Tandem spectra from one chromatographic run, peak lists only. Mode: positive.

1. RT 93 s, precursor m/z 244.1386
Peak m/z,int
84.9970,100
83.0170,26
185.0600,13
101.0305,10
144.0772,8
86.0008,3
244.1369,3
129.0513,1
102.0345,1

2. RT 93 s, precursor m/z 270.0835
Peak m/z,int
163.0165,100
151.0153,40
235.0430,34
206.0620,27
252.0707,14
164.0199,13
189.0357,12
207.0470,6
152.0179,5
236.0470,4
177.0338,3
161.0347,3
182.9768,3
130.9760,2

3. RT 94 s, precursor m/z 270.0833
Peak m/z,int
163.0162,100
151.0154,39
235.0431,31
206.0617,19
252.0704,11
189.0326,8
164.0192,8
207.0459,8
177.0314,5
130.9745,5
236.0489,5
152.0186,4
178.0383,3
136.0367,3

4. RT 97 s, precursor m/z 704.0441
Peak m/z,int
644.0088,100
645.0063,14
84.0484,13
622.0223,11
602.0149,6

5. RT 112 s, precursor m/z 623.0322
Peak m/z,int
623.0323,100
540.0040,84
477.9859,34
558.0149,25
393.9627,19
475.9894,18
455.9826,17
413.9688,13
415.9659,11
331.9426,9
351.9502,8
541.0067,7
289.9273,4
269.9242,4

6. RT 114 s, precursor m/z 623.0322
Peak m/z,int
623.0312,100
540.0037,90
477.9854,35
558.0145,31
455.9837,17
475.9904,17
393.9622,16
415.9656,13
413.9708,13
541.0048,10
331.9426,9
351.9501,8
289.9313,6
457.9781,5

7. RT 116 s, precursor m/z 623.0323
Peak m/z,int
623.0311,100
540.0035,71
477.9850,30
558.0153,25
393.9642,17
475.9893,15
455.9819,13
413.9698,12
415.9653,11
331.9415,9
541.0061,9
351.9480,7
457.9777,5
353.9500,4

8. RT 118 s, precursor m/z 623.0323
Peak m/z,int
623.0317,100
540.0046,76
477.9852,26
558.0137,26
455.9812,18
475.9898,16
393.9651,16
415.9662,12
413.9705,10
541.0084,9
331.9458,7
289.9294,6
457.9792,5
353.9466,4

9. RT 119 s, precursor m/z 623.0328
Peak m/z,int
623.0322,100
540.0042,78
477.9859,28
558.0150,23
475.9904,15
393.9645,15
455.9830,13
415.9663,11
541.0063,10
413.9694,9
331.9431,8
289.9294,7
351.9521,5
457.9804,4

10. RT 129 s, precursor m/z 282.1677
Peak m/z,int
236.1590,100
110.0427,15
237.1614,10
282.1671,9
95.0291,8
209.1456,7
221.1444,7
127.0865,6
165.0797,5
218.1469,3
81.0395,3
223.0752,3
71.0523,3
99.0481,3

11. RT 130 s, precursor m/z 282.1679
Peak m/z,int
236.1591,100
282.1678,13
237.1600,12
110.0426,11
221.1468,9
209.1445,5
127.0848,4
165.0802,4
71.0523,4
218.1479,3
99.0497,3
107.0314,2
238.1705,2
169.0761,2

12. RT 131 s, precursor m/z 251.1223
Peak m/z,int
105.0412,100
84.0109,22
234.0930,13
130.0257,8
106.0435,8
110.9443,5
130.9733,4

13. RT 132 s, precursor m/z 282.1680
Peak m/z,int
236.1583,100
110.0430,24
282.1673,11
209.1447,9
237.1652,8
95.0312,8
165.0793,6
99.0519,6
237.1444,5
130.9743,4
221.1468,4
222.1474,4
121.0575,4
127.0843,4

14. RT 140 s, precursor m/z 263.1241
Peak m/z,int
120.0535,100
116.0436,25
121.0581,12
103.0256,11
117.0463,4
261.1176,4
134.9726,4
95.0573,3
158.0567,3
112.9655,2
77.0059,2
98.0266,2
70.0331,2

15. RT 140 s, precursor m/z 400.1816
Peak m/z,int
297.1135,100
356.1909,77
127.0059,38
185.0797,33
279.1013,31
357.1940,23
145.0175,22
298.1162,21
126.0004,17
299.1152,12
400.1799,9
313.1114,9
162.0536,7
280.1043,7

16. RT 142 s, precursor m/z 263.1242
Peak m/z,int
120.0536,100
116.0426,26
70.0318,22
103.0243,13
261.1149,6
98.9575,5
130.9742,5
163.0485,4
121.0564,4
153.0243,4
179.9340,4
148.9866,4
112.9623,3
127.0041,3

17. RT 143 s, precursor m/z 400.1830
Peak m/z,int
297.1142,100
356.1901,89
185.0778,45
127.0056,38
279.1038,32
125.9975,23
298.1168,20
145.0171,15
129.0759,13
251.1074,9
357.1886,9
217.1192,8
337.1925,8
116.0426,8

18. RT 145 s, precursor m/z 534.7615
Peak m/z,int
116.0429,100
227.0863,47
187.0863,42
199.0884,15
298.1283,14
458.2216,14
84.0496,12
413.1989,10
70.0317,9
228.0858,7
171.0908,7
188.0888,6
213.1055,6
117.0460,6

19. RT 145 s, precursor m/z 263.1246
Peak m/z,int
120.0533,100
116.0435,37
103.0256,13
70.0318,6
148.9894,6
121.0562,6
130.9761,5
84.0122,5
120.0311,4
121.9657,4
91.0251,3
215.0243,3
72.0111,3
127.0073,3

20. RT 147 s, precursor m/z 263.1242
Peak m/z,int
120.0538,100
116.0440,38
103.0248,16
70.0318,16
121.0572,13
130.9773,5
117.0442,5
122.0595,4
84.0489,4
119.0394,3
198.1307,3
133.0500,3
148.9883,3

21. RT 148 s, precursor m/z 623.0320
Peak m/z,int
623.0334,100
540.0034,88
477.9854,35
558.0156,28
393.9621,18
455.9823,18
475.9898,17
413.9689,14
415.9659,12
331.9439,10
541.0055,10
351.9512,7
457.9792,5
289.9312,5

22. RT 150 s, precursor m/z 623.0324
Peak m/z,int
623.0309,100
540.0035,75
477.9843,30
558.0160,28
393.9624,18
475.9901,18
455.9825,15
413.9731,11
415.9661,11
541.0063,10
331.9438,10
289.9308,6
351.9510,6
457.9787,5

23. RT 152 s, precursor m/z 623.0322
Peak m/z,int
623.0317,100
540.0034,91
477.9862,33
558.0153,30
475.9898,19
455.9806,19
393.9632,18
541.0057,11
415.9655,10
413.9706,10
331.9439,8
289.9297,7
351.9513,6
457.9782,5

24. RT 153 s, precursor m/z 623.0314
Peak m/z,int
623.0315,100
540.0036,82
477.9855,30
558.0145,27
393.9637,18
475.9881,18
455.9819,15
415.9661,12
413.9718,11
331.9437,10
541.0065,8
351.9494,6
457.9746,4
353.9482,4

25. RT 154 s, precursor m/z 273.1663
Peak m/z,int
114.0277,100
130.0239,77
142.0255,73
84.0117,22
159.0522,13
96.0140,9
115.0333,9
68.0153,8
113.0398,8
131.0284,7
119.0588,7
148.9869,6
101.0279,5
127.0849,5

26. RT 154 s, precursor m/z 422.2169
Peak m/z,int
293.1023,100
149.0507,82
405.1613,62
180.0445,24
102.0084,17
261.1145,16
406.1640,14
294.1076,14
175.0300,14
129.0756,12
131.0402,11
257.0774,10
198.0568,10
231.0980,9

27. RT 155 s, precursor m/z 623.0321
Peak m/z,int
623.0306,100
540.0037,74
477.9846,28
558.0142,25
393.9640,16
475.9891,15
455.9815,13
415.9639,10
413.9711,9
331.9438,8
541.0095,7
351.9495,6
289.9294,5
457.9809,4

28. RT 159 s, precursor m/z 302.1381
Peak m/z,int
159.0687,100
132.0544,39
170.0392,14
130.0390,13
144.0564,11
142.0395,9
114.0258,8
160.0724,7
116.0427,6
86.0659,5
285.1057,5
133.0629,4
157.0817,4
129.0755,3

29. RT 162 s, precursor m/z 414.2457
Peak m/z,int
311.1292,100
370.2088,97
312.1360,49
185.0783,36
293.1176,24
371.2058,22
86.0654,21
129.0750,20
313.1289,14
186.0831,12
372.2067,11
355.1241,10
216.1035,10
184.0652,9

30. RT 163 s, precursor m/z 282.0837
Peak m/z,int
120.0538,100
200.0509,25
103.0249,16
172.0531,15
182.0404,14
144.0584,9
130.0421,7
157.0397,7
121.0588,7
190.0657,7
131.0234,6
130.9754,5
154.0414,4
201.0492,4

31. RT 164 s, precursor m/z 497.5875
Peak m/z,int
161.9998,100
169.1024,45
366.1685,33
163.9971,28
348.1370,24
245.1044,23
420.1814,22
246.1113,21
163.0030,21
170.1034,17
349.1390,17
367.1662,16
115.9883,14
86.0653,14

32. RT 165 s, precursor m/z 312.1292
Peak m/z,int
196.0551,100
185.0776,99
218.0524,95
162.0322,80
163.0396,77
161.0247,77
174.0578,56
173.0503,54
229.0706,34
195.0528,28
127.0058,24
125.9998,22
170.0526,18
304.0645,16

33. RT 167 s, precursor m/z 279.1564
Peak m/z,int
120.0531,100
86.0651,36
127.0056,15
81.0386,11
105.0435,10
103.0266,6
95.0568,5
234.1357,5
179.0632,5
149.0348,5
177.0719,5
233.1202,5
175.0986,4
117.0413,4

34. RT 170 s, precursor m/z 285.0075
Peak m/z,int
108.0158,100
155.9876,81
92.0190,71
129.9898,11
93.0211,9
110.0327,8
156.9879,3
80.0157,3
170.9948,3
65.0037,3
157.9842,3
180.1158,3
84.0513,3
187.0640,3

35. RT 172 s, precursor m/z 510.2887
Peak m/z,int
173.1061,100
201.1040,23
86.0663,17
129.0779,12
330.1532,11
120.0536,10
159.0524,10
136.0513,10
378.1436,9
115.0581,8
319.1834,8
215.1191,7
279.1176,7
374.2031,7

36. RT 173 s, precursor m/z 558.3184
Peak m/z,int
514.3278,100
185.0781,55
515.3300,34
127.0069,15
186.0851,9
437.2484,9
201.1044,9
516.3292,9
136.0507,8
227.0868,7
419.2325,6
86.0638,6
145.0180,6
496.3111,5

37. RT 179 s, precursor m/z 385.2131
Peak m/z,int
385.2117,100
185.0761,18
127.0077,12
132.0545,7
186.0835,7
138.0300,6
177.0308,6
205.0711,5
236.1579,5
110.0435,5
269.1363,5
84.0501,4
140.0405,4
383.2140,4

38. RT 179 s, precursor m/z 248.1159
Peak m/z,int
159.0615,100
161.0780,25
109.0725,19
88.9752,11
127.0845,10
160.0630,8
75.9889,6
69.0357,5
104.9708,5
121.9998,5
97.0725,5
99.0503,4
87.9917,4
107.0576,4

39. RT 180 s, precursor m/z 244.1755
Peak m/z,int
84.0491,100
102.0626,50
130.0589,38
159.0608,26
198.1657,14
72.0468,9
82.0332,7
127.0838,7
176.9583,6
134.0313,6
129.0449,6
85.0461,5

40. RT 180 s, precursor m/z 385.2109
Peak m/z,int
385.2121,100
185.0775,27
127.0063,18
125.9987,12
95.0553,10
186.0833,6
311.1404,5
239.1319,5

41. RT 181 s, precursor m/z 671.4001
Peak m/z,int
316.1747,100
219.1160,38
199.1614,32
227.1600,16
86.0663,16
185.0724,15
317.1789,14
157.0743,13
70.0320,11
173.1066,9
671.3945,9
445.2188,9
199.0915,8
132.0772,8

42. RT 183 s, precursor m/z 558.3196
Peak m/z,int
514.3268,100
185.0778,59
515.3289,33
127.0055,27
186.0847,15
516.3323,10
145.0186,7
187.0846,6
512.3137,4
437.2433,4
128.0069,4
86.0643,4
419.2279,3
70.0301,3

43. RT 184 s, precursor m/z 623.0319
Peak m/z,int
623.0312,100
540.0040,82
477.9848,28
558.0157,28
393.9639,20
475.9893,17
455.9832,15
415.9658,11
413.9691,11
331.9431,10
541.0067,9
351.9509,6
457.9767,5
289.9296,5

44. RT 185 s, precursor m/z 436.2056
Peak m/z,int
161.9996,100
161.0767,51
130.0237,49
272.1178,37
159.0610,30
290.1284,27
143.0640,27
186.1106,26
187.0949,22
361.1709,20
115.9895,17
143.9879,16
169.0818,14
145.0365,13

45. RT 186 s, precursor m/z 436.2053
Peak m/z,int
159.0610,100
161.9996,29
179.0274,27
287.1295,26
202.1066,18
127.0855,16
359.1541,9
233.0420,9
160.0644,9
130.0239,8
161.0571,5
75.9885,5
99.0510,5
143.9861,5

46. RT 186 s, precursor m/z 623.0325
Peak m/z,int
623.0316,100
540.0039,82
477.9854,31
558.0140,27
475.9911,20
393.9628,19
455.9819,15
413.9698,10
415.9664,8
541.0038,7
331.9428,7
351.9501,6
289.9303,5
457.9801,5

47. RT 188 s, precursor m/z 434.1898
Peak m/z,int
159.0609,100
161.9992,23
179.0275,21
287.1288,19
127.0854,18
202.1069,17
160.0642,9
75.9887,9
359.1547,8
233.0413,8
143.9873,5
129.0399,5
99.0512,5
109.0727,5

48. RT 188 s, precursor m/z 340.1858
Peak m/z,int
185.0775,100
322.2013,31
276.1932,29
110.0431,20
295.1843,19
186.0822,15
125.9988,14
295.6864,8
127.0052,7
156.0539,7
318.1909,7
277.1957,7
266.1712,6
323.2046,6

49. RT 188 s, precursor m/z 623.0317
Peak m/z,int
623.0319,100
540.0040,87
477.9861,32
558.0151,25
393.9631,19
475.9883,15
455.9836,14
415.9663,11
331.9431,10
541.0048,10
413.9698,9
351.9501,5
457.9810,5
289.9330,4

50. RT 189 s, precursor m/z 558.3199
Peak m/z,int
514.3282,100
185.0770,75
127.0070,36
186.0825,32
515.3303,31
230.0804,26
512.3090,24
453.2328,23
145.0211,14
513.3118,13
516.3255,13
307.1363,10
187.0795,9
86.0647,8

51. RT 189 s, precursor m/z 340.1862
Peak m/z,int
185.0775,100
322.2003,25
276.1933,24
295.1848,22
125.9986,15
318.1877,14
110.0428,14
186.0813,14
266.1717,9
295.6892,7
277.1958,7
127.0047,7
220.1625,6
340.1846,6

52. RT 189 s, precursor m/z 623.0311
Peak m/z,int
623.0317,100
540.0041,90
477.9848,31
558.0149,27
455.9821,15
475.9903,15
393.9641,14
413.9706,11
331.9431,10
415.9663,9
541.0056,9
351.9521,6
269.9232,5
289.9316,5

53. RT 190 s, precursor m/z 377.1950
Peak m/z,int
185.0778,100
159.0610,51
121.9999,19
186.0814,14
127.0865,9
248.1150,9
125.9991,8
188.0175,6
127.0066,6
187.0742,5
130.0239,5
160.0634,4
84.0117,4
333.2041,4

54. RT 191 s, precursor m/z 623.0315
Peak m/z,int
623.0323,100
540.0038,87
477.9857,33
558.0145,25
475.9893,19
393.9621,19
455.9821,19
331.9437,10
541.0073,10
413.9692,9
415.9660,9
457.9779,8
351.9506,7
289.9301,6

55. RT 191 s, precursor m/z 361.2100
Peak m/z,int
185.0777,100
317.2177,39
261.1810,28
320.2589,17
125.9978,16
186.0815,16
317.7188,11
180.1284,10
127.0058,9
95.0303,6
264.2301,6
321.2595,6
331.2633,6
250.2118,4

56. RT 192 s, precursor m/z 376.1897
Peak m/z,int
185.0777,100
332.1978,22
186.0821,20
280.1703,15
291.1386,13
221.0953,12
125.9969,11
127.0046,9
332.6992,6
187.0721,5
229.0729,4
165.1051,4
350.2163,4
303.1590,4

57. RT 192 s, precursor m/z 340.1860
Peak m/z,int
185.0775,100
276.1926,30
322.2016,28
295.1857,18
186.0822,17
125.9984,16
110.0433,14
318.1891,10
127.0057,9
156.0535,8
340.1860,6
220.1624,6
295.6858,6
323.2046,5

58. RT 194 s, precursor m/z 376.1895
Peak m/z,int
185.0775,100
332.1974,26
280.1708,26
291.1400,21
221.0931,20
186.0823,16
125.9983,15
127.0057,11
350.2137,10
332.6989,7
294.1874,6
303.1570,6
222.0970,5
145.0198,5

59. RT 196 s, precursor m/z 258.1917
Peak m/z,int
88.0080,100
144.0775,15
98.0660,14
212.1818,9
130.9756,6
116.0787,3
89.0096,3
148.9893,3
109.0379,2
140.0227,2
86.0650,2
127.0955,2
129.0430,2
127.0038,1

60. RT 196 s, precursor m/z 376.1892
Peak m/z,int
185.0777,100
332.1967,29
186.0826,21
280.1703,20
221.0932,16
125.9982,15
291.1404,15
165.1061,9
350.2165,9
332.6986,8
127.0047,8
303.1623,6
294.1848,6
235.1088,5

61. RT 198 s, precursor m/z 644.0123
Peak m/z,int
245.0598,100
441.1686,13
246.0639,12
644.0051,10
275.0664,9
276.0739,8
443.1500,8
440.1678,7
257.0542,6
185.0741,5
279.0477,5
213.1039,4
341.1530,4
477.1053,4

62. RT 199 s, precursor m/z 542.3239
Peak m/z,int
185.0777,100
498.3322,99
499.3359,32
127.0061,32
186.0834,25
421.2451,12
500.3337,9
145.0186,7
187.0745,5
249.1267,5
437.2416,4
422.2500,4
125.9984,4
403.2355,4

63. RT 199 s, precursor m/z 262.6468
Peak m/z,int
127.0058,100
186.0846,41
249.1249,22
109.0727,22
230.0792,14
145.0513,13
124.9903,11
81.0381,11
215.1363,10
185.0766,9
128.0096,7
105.0406,6
155.0813,6
171.0028,6

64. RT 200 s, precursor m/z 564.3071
Peak m/z,int
477.2348,100
461.2404,37
478.2379,26
335.2094,17
564.3046,16
462.2415,15
475.2222,12
148.9921,7
164.9882,7
479.2266,6
207.0598,5
230.0693,5
505.2246,5
147.9845,5

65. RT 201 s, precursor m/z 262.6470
Peak m/z,int
127.0066,100
186.0853,49
230.0782,22
249.1250,17
109.0723,14
185.0775,11
124.9900,9
81.0375,9
128.0080,8
215.1336,6
129.0008,5
123.0895,5
261.1140,5
145.0520,5

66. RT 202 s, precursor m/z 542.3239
Peak m/z,int
498.3321,100
185.0777,91
127.0061,33
499.3355,30
186.0838,25
421.2458,16
500.3331,9
437.2402,8
145.0188,6
496.3167,6
249.1264,5
403.2336,5
125.9982,4
480.3211,4

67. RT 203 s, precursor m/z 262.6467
Peak m/z,int
127.0061,100
186.0852,45
249.1260,22
230.0793,21
109.0728,17
124.9900,13
185.0780,13
145.0518,12
128.0092,8
81.0370,7
187.0856,7
67.0196,6
188.0812,6
129.0026,5

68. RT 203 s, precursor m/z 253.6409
Peak m/z,int
130.0237,100
127.0064,49
84.0126,41
186.0854,27
114.0257,24
142.0249,19
185.0770,18
127.0851,13
198.1055,12
139.0251,11
93.0396,9
171.0008,8
109.0721,7
129.0024,7

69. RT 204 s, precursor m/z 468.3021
Peak m/z,int
468.3025,100
422.2950,30
156.0535,30
110.0432,26
466.2843,9
423.2943,8
363.2534,7
95.0302,5
424.3088,4
155.0819,4
277.1997,3
112.0592,3
295.2150,2
420.2803,2

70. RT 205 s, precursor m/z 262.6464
Peak m/z,int
127.0063,100
186.0849,35
170.9983,13
230.0773,13
185.0751,11
176.1239,6
125.9977,6
86.0650,5
175.1122,5
261.1162,5
105.0406,4
189.0833,4
254.1554,4
161.1093,4

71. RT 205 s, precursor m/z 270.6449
Peak m/z,int
127.0059,100
186.0854,65
230.0790,32
171.0007,17
185.0778,11
151.0879,10
152.9877,9
109.0736,6
128.0091,5
93.0409,5
95.0551,5
159.0932,4
187.0880,4
231.0808,4

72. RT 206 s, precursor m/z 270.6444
Peak m/z,int
127.0063,100
186.0857,64
230.0784,27
185.0778,20
171.0005,19
170.1064,14
151.0884,9
187.0864,8
93.0393,7
111.0266,7
152.9877,6
163.0898,6
177.1059,6
128.0078,5

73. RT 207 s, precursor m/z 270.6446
Peak m/z,int
127.0062,100
186.0856,44
171.0002,41
230.0793,21
151.0879,17
185.0771,15
152.9886,11
177.1067,9
165.0266,8
124.9895,8
128.0108,7
81.0382,7
249.1261,6
163.0899,6

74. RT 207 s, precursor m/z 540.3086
Peak m/z,int
437.2415,100
496.3166,64
438.2443,30
497.3199,17
498.3288,14
127.0061,14
419.2318,9
439.2444,9
185.0768,7
494.3024,5
139.0863,5
481.2306,5
453.2393,5
153.0251,4

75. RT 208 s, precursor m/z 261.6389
Peak m/z,int
127.0067,100
186.0864,36
185.0771,23
230.0741,19
171.0006,15
189.0836,11
128.0081,10
125.9975,9
118.0412,9
176.1237,7
188.1214,7
187.0853,7
84.9289,7
123.0544,6

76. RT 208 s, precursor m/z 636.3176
Peak m/z,int
293.1983,100
308.0792,23
151.0881,22
294.2023,21
179.0271,20
155.0836,13
139.0871,13
233.0419,11
275.1883,9
162.0000,8
173.0949,5
309.0815,5
177.1058,4
295.2058,3

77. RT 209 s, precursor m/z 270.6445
Peak m/z,int
127.0058,100
186.0847,48
171.0012,29
151.0879,27
230.0784,26
185.0775,18
152.9882,11
177.1055,8
249.1252,8
170.1068,8
125.9981,7
107.0212,6
91.0245,5
151.0102,5

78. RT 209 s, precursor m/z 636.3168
Peak m/z,int
293.1981,100
151.0881,28
308.0791,27
179.0279,21
294.2019,21
139.0869,12
161.9993,12
233.0420,10
155.0838,8
275.1859,7
173.0960,6
177.1062,4
211.1154,4
309.0806,3

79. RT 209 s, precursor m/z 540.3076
Peak m/z,int
437.2411,100
496.3170,61
438.2443,28
497.3189,21
498.3304,20
127.0061,19
419.2292,15
185.0772,11
293.1992,9
145.0192,9
439.2458,8
481.2358,8
421.2441,5
453.2350,5

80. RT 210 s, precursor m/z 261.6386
Peak m/z,int
127.0056,100
186.0860,33
230.0778,18
185.0764,13
130.9773,10
170.9993,9
151.0859,8
129.0020,6
125.9974,6
131.0572,6
109.0742,5
95.0552,5
91.0227,5
107.0200,5

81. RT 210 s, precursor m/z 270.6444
Peak m/z,int
127.0062,100
186.0858,54
171.0008,28
230.0782,28
185.0769,20
151.0877,18
152.9868,9
128.0094,8
187.0890,8
107.0568,7
165.1051,6
151.0101,6
95.0557,6
125.9989,6

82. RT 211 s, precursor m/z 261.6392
Peak m/z,int
127.0064,100
186.0855,51
185.0762,14
230.0777,14
130.9756,13
105.0394,11
164.0187,10
148.9899,10
143.0021,10
171.0014,9
95.0566,7
198.1048,7
81.0376,7
151.0877,6

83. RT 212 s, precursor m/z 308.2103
Peak m/z,int
308.2101,100
290.1989,88
179.1096,19
291.2010,18
262.2018,18
122.0330,9
136.0505,7
192.1189,5
292.2077,4
137.0587,4
178.1048,3
123.0419,2
263.2057,2
206.1378,2

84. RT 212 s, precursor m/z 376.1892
Peak m/z,int
185.0782,100
332.1981,38
292.2148,21
186.0836,18
332.6988,17
125.9971,14
356.2708,13
127.0061,13
184.0689,11
210.0878,6
235.1111,6
145.0179,5
337.2052,5
373.2170,5

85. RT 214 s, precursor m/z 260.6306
Peak m/z,int
185.0779,100
125.9981,52
127.0058,43
235.1165,39
177.1065,37
170.0529,36
107.0206,36
186.0847,32
229.0709,21
121.0373,13
151.9795,11
171.0956,11
230.0773,9
236.1192,9

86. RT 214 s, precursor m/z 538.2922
Peak m/z,int
417.2137,100
494.2985,86
492.2850,34
437.2428,34
496.3130,33
184.0696,32
495.3051,31
418.2180,26
145.0183,22
127.0058,21
186.0842,20
433.2098,19
185.0773,16
261.1294,15

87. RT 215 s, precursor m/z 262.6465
Peak m/z,int
127.0059,100
186.0845,96
185.0779,72
125.9981,28
230.0799,19
170.0532,16
187.0902,13
171.0005,13
95.0554,12
177.1062,11
107.0202,10
221.0929,9
93.0382,9
105.0432,8

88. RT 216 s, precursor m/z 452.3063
Peak m/z,int
452.3063,100
110.0430,35
156.0534,34
406.3005,34
407.3030,10
408.3101,4
112.0581,4
157.0586,3
139.0860,3
279.2167,3
121.0735,3
111.0468,3
294.1690,3
450.2896,2

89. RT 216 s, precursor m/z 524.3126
Peak m/z,int
421.2451,100
480.3203,83
403.2347,30
422.2500,27
481.3243,26
127.0064,15
185.0778,11
465.2346,9
209.0923,8
423.2476,8
482.3289,8
281.1178,8
263.1067,7
277.2040,7

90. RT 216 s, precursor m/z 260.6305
Peak m/z,int
127.0062,100
171.0003,61
186.0851,36
185.0769,30
230.0785,24
247.1097,16
170.0527,16
125.9975,16
152.9885,14
248.1495,13
130.9763,12
165.0278,11
119.0580,10
133.0740,10

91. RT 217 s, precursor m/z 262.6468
Peak m/z,int
127.0062,100
186.0853,95
171.0011,54
185.0779,36
230.0804,21
247.1106,19
152.9888,18
165.0256,17
261.1268,17
125.9984,15
124.9901,12
91.0234,11
187.0875,11
95.0560,9

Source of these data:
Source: Armillaria solidipes
Instrument: impact HD
Material: mushroom fruiting body tissue
Setting: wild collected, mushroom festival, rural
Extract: methanol
Title: Mount Pisgah Mushrooms 2019 Samples
MassIVE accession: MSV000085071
